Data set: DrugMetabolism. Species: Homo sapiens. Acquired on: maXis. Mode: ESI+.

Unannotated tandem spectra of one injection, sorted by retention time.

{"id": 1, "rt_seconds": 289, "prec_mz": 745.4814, "mzs": [87.047, 89.058, 115.111, 133.086, 144.109, 145.120, 147.101, 165.051, 190.148, 191.129, 203.165, 206.132, 208.140, 227.023, 228.047, 240.143, 247.225, 274.168, 305.110, 321.234, 327.282, 332.215, 351.232, 413.308, 429.278, 498.926, 591.300, 676.356, 708.288, 722.988, 742.313, 742.410, 742.990, 743.498, 743.972, 745.481], "intensities": [27, 34, 38, 36, 30, 42, 62, 26, 21, 30, 55, 26, 26, 26, 28, 24, 28, 28, 23, 21, 27, 23, 32, 23, 41, 23, 30, 25, 24, 23, 22, 30, 64, 58, 29, 1000]}

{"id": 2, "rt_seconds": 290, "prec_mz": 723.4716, "mzs": [115.073, 145.122, 147.100, 292.098, 302.060, 342.978, 344.926, 350.902, 353.176, 374.147, 395.219, 397.837, 407.110, 413.263, 456.320, 475.288, 506.301, 511.145, 529.940, 559.906, 562.961, 598.355, 607.289, 607.369, 609.516, 635.144, 662.216, 675.055, 676.195, 683.169, 683.473, 685.105, 720.136, 720.377, 720.988, 723.466], "intensities": [87, 62, 106, 50, 67, 77, 53, 53, 67, 55, 58, 55, 67, 89, 62, 62, 48, 50, 60, 58, 58, 94, 91, 82, 48, 87, 65, 62, 79, 82, 65, 50, 79, 53, 147, 1000]}

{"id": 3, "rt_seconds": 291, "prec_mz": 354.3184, "mzs": [77.005, 85.033, 85.100, 86.104, 111.060, 113.080, 117.073, 147.085, 149.086, 153.021, 159.104, 171.050, 180.147, 216.925, 227.215, 265.146, 271.123, 292.110, 295.285, 296.239, 298.876, 313.283, 314.302, 315.168, 324.188, 325.132, 331.052, 331.305, 331.862, 332.278, 332.302, 333.302, 343.262, 349.310, 351.189, 354.315], "intensities": [91, 111, 89, 97, 89, 183, 66, 266, 80, 69, 72, 75, 75, 64, 61, 66, 114, 114, 241, 94, 86, 133, 233, 78, 91, 66, 80, 1000, 61, 66, 144, 155, 127, 172, 108, 302]}

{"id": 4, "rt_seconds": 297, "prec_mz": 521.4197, "mzs": [80.937, 129.082, 139.092, 139.119, 150.102, 151.114, 161.077, 165.127, 183.119, 184.981, 186.941, 216.875, 223.170, 243.154, 251.135, 279.228, 297.061, 305.204, 328.266, 335.251, 337.173, 345.233, 347.221, 347.295, 353.257, 391.289, 393.291, 395.119, 405.386, 443.334, 489.350, 503.326, 503.412, 519.138, 519.397, 521.426], "intensities": [65, 84, 52, 54, 97, 56, 60, 64, 67, 71, 65, 58, 50, 54, 56, 129, 52, 75, 56, 67, 65, 105, 64, 92, 50, 71, 64, 54, 56, 54, 67, 75, 116, 58, 78, 1000]}

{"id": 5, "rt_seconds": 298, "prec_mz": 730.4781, "mzs": [89.061, 97.064, 103.080, 177.112, 220.146, 245.169, 288.143, 297.181, 329.182, 361.285, 396.246, 403.225, 416.044, 421.200, 433.288, 463.161, 483.306, 491.952, 515.233, 538.212, 577.371, 624.327, 625.445, 638.036, 638.727, 659.885, 673.285, 673.395, 683.274, 684.349, 687.002, 692.980, 705.554, 707.449, 728.487, 730.477], "intensities": [126, 126, 84, 139, 143, 97, 105, 130, 147, 231, 122, 101, 122, 109, 139, 88, 118, 109, 92, 139, 101, 92, 130, 88, 164, 122, 88, 185, 126, 126, 202, 176, 126, 160, 134, 1000]}

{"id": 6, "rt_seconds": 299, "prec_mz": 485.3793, "mzs": [133.099, 163.149, 165.053, 177.126, 180.174, 187.112, 189.127, 189.161, 195.108, 200.856, 209.121, 233.216, 249.214, 251.202, 263.236, 284.914, 289.853, 291.223, 299.259, 303.041, 303.266, 307.264, 317.251, 319.267, 320.257, 387.330, 405.337, 431.353, 433.362, 443.269, 445.164, 447.234, 451.291, 457.387, 466.324, 466.397], "intensities": [1000, 550, 767, 567, 483, 667, 917, 483, 517, 500, 533, 583, 483, 550, 550, 467, 550, 600, 500, 750, 517, 700, 450, 467, 567, 600, 800, 500, 533, 533, 567, 583, 550, 500, 583, 567]}

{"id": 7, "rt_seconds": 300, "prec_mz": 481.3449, "mzs": [117.956, 129.000, 158.962, 203.184, 255.231, 262.143, 263.240, 265.177, 269.209, 275.191, 277.207, 291.240, 321.226, 323.258, 329.205, 337.279, 339.245, 345.227, 356.141, 363.329, 401.297, 401.736, 401.909, 405.324, 419.785, 423.379, 429.346, 437.870, 439.130, 447.390, 449.365, 463.375, 467.372, 472.190, 479.342, 481.350], "intensities": [65, 118, 65, 81, 73, 73, 75, 70, 121, 86, 94, 70, 81, 99, 65, 62, 223, 86, 73, 81, 81, 67, 65, 65, 97, 67, 94, 75, 65, 75, 89, 65, 67, 91, 323, 1000]}

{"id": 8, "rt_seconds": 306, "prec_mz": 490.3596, "mzs": [81.075, 125.062, 128.061, 132.940, 136.120, 153.125, 157.096, 160.087, 171.139, 201.160, 203.177, 209.012, 210.133, 241.162, 242.078, 277.969, 299.257, 300.260, 306.897, 319.268, 335.265, 375.244, 388.879, 428.356, 431.265, 437.339, 444.217, 455.352, 469.368, 471.343, 473.360, 487.337, 488.106, 488.350, 488.803, 490.360], "intensities": [227, 167, 184, 112, 159, 167, 223, 137, 601, 120, 262, 167, 129, 172, 129, 146, 124, 283, 142, 163, 146, 124, 137, 180, 129, 120, 163, 210, 116, 124, 335, 755, 120, 463, 154, 1000]}

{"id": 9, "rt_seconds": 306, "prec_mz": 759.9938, "mzs": [184.071, 185.080, 251.171, 256.980, 300.136, 324.183, 329.185, 353.260, 406.256, 427.839, 431.176, 459.244, 489.366, 514.113, 531.328, 557.326, 557.989, 579.546, 585.340, 605.226, 605.359, 613.315, 626.160, 641.365, 646.568, 687.079, 713.986, 715.118, 722.347, 724.227, 726.485, 728.164, 757.397, 757.520, 758.487, 759.992], "intensities": [1000, 123, 43, 57, 39, 55, 51, 43, 68, 129, 76, 37, 64, 53, 47, 49, 82, 47, 51, 53, 49, 39, 43, 64, 64, 55, 43, 37, 53, 37, 41, 76, 74, 66, 41, 441]}

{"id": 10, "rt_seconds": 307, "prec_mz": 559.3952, "mzs": [190.104, 213.018, 236.104, 238.041, 252.166, 263.190, 274.190, 277.158, 283.197, 286.185, 306.236, 313.124, 314.243, 329.141, 331.201, 335.224, 337.236, 367.731, 376.287, 412.244, 413.855, 470.336, 472.294, 474.850, 479.452, 485.394, 485.441, 514.043, 525.305, 526.344, 538.307, 538.418, 540.360, 557.208, 557.379, 559.393], "intensities": [91, 65, 76, 85, 91, 115, 68, 156, 191, 103, 65, 85, 97, 94, 71, 165, 76, 106, 118, 115, 91, 79, 100, 74, 88, 65, 88, 97, 182, 76, 74, 79, 65, 85, 491, 1000]}

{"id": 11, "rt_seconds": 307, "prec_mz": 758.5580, "mzs": [159.137, 184.072, 185.072, 217.138, 236.984, 259.196, 291.211, 316.756, 326.939, 360.764, 371.249, 381.290, 405.111, 405.256, 413.224, 432.974, 437.195, 437.268, 438.802, 485.266, 515.325, 528.962, 532.278, 550.965, 552.204, 620.989, 622.041, 628.288, 672.260, 685.321, 696.991, 709.118, 714.062, 718.479, 720.273, 757.013], "intensities": [177, 1000, 102, 54, 77, 111, 68, 43, 52, 45, 68, 77, 48, 75, 48, 52, 66, 84, 61, 48, 66, 52, 59, 100, 63, 95, 61, 91, 72, 50, 61, 59, 75, 50, 70, 154]}

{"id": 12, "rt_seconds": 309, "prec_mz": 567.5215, "mzs": [87.081, 121.102, 131.091, 143.072, 143.108, 153.138, 182.127, 187.033, 226.942, 243.157, 249.183, 277.154, 282.281, 283.282, 309.705, 310.310, 323.120, 328.347, 348.274, 368.347, 381.209, 389.290, 389.337, 404.263, 431.313, 435.102, 455.337, 475.295, 496.387, 503.252, 527.295, 531.370, 549.505, 550.507, 565.574, 567.518], "intensities": [97, 84, 74, 102, 79, 74, 99, 112, 102, 122, 71, 71, 166, 84, 71, 107, 77, 110, 77, 107, 79, 77, 82, 102, 77, 87, 84, 74, 71, 107, 128, 74, 125, 181, 439, 1000]}
